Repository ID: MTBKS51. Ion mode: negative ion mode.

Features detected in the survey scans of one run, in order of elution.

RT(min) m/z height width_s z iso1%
8.15 114.935 1.3e1 3 - -
8.17 162.984 1.8e1 17 - -
8.18 118.948 9.1e0 4 - -
8.19 137.012 4.4e1 27 - -
8.19 117.933 3.2e1 17 - -
8.19 509.239 1.1e1 4 - -
8.19 190.924 9.1e0 6 - -
8.20 146.944 2.2e1 5 - -
8.21 101.948 9.5e0 4 - -
8.22 117.931 2.7e1 18 - -
8.22 145.935 2.5e1 10 - -
8.22 103.925 1.5e1 4 - -
8.22 134.997 1.3e1 7 - -
8.23 563.108 5.8e1 4 1 46
8.23 511.265 2.3e1 5 - -
8.26 562.100 5.0e1 5 - -
8.26 114.938 1.4e1 3 - -
8.26 101.931 1.0e1 3 - -
8.27 173.876 2.2e1 8 - -
8.28 146.941 2.2e1 8 - -
8.29 118.994 1.4e1 8 - -
8.30 125.877 1.1e1 4 - -
8.30 206.978 2.6e1 2 - -
8.30 101.937 1.8e1 2 - -
8.30 178.981 1.4e1 5 - -
8.30 125.881 1.1e1 5 - -
8.31 262.862 1.6e1 3 - -
8.31 218.873 1.3e1 6 - -
8.32 118.932 1.3e1 8 - -
8.35 112.986 9.9e0 6 - -
8.36 114.936 1.3e1 8 - -
8.37 145.935 2.2e1 3 - -
8.38 144.924 2.4e1 4 - -
8.38 190.927 1.2e1 10 - -
8.40 103.923 2.3e1 11 - -
8.41 134.990 1.5e1 11 - -
8.43 137.011 3.7e1 7 - -
8.45 511.265 1.9e1 7 - -
8.46 145.932 1.9e1 7 - -
8.47 137.014 3.2e1 7 - -
8.47 178.982 1.8e1 3 - -
8.47 134.897 1.1e1 9 - -
8.47 126.933 9.9e0 4 - -
8.48 206.977 3.4e1 15 - -
8.48 162.987 1.4e1 10 - -
8.48 190.933 1.1e1 6 - -
8.51 172.868 1.5e1 6 - -
8.51 112.990 8.2e0 8 - -
8.52 218.872 1.5e1 9 - -
8.53 117.931 3.0e1 12 - -
8.53 218.877 1.2e1 5 - -
8.56 114.937 1.7e1 6 - -
8.57 135.903 1.0e1 8 - -
8.57 126.939 9.1e0 6 - -
8.59 576.114 1.0e1 3 - -
8.60 173.878 2.4e1 4 - -
8.61 144.928 3.0e1 4 - -
8.61 125.931 2.1e1 10 - -
8.61 183.015 1.5e1 3 - -
8.62 103.924 1.9e1 15 - -
8.63 206.980 2.5e1 3 - -
8.63 172.870 1.1e1 3 - -
8.64 114.939 1.3e1 6 - -
8.65 134.896 1.1e1 3 - -
8.65 118.992 1.0e1 5 - -
8.66 137.012 3.6e1 7 - -
8.67 183.017 1.4e1 10 - -
8.68 100.936 4.8e1 53 - -
8.68 134.994 1.1e1 3 - -
8.68 102.954 3.1e1 4 - -
8.68 146.937 2.3e1 7 - -
8.68 112.987 1.0e1 2 - -
8.73 144.925 2.6e1 6 - -
8.74 134.900 1.4e1 13 - -
8.74 187.982 1.0e1 4 - -
8.74 145.932 2.1e1 14 - -
8.74 101.939 1.3e1 5 - -
8.77 173.877 1.8e1 5 - -
8.79 206.975 3.0e1 5 - -
8.81 183.020 1.1e1 4 - -
8.83 117.933 2.5e1 8 - -
8.84 146.941 2.0e1 5 - -
8.84 162.987 1.5e1 6 - -
8.84 218.873 1.4e1 5 - -
8.84 187.863 1.4e1 3 - -
8.85 577.124 1.4e1 4 - -
8.85 125.930 2.6e1 7 - -
8.85 145.936 2.3e1 4 - -
8.85 178.982 1.4e1 7 - -
8.87 172.868 1.5e1 4 - -
8.87 118.997 9.8e0 7 - -
8.89 103.922 2.1e1 18 - -
8.92 125.876 1.0e1 9 - -
8.93 100.934 4.2e1 6 - -
8.93 190.935 1.4e1 5 - -
8.94 134.987 1.5e1 3 - -
8.95 502.093 1.5e1 6 - -
8.96 580.069 1.1e1 4 - -
8.96 556.018 2.8e1 4 1 46
8.96 678.039 1.9e1 4 - -
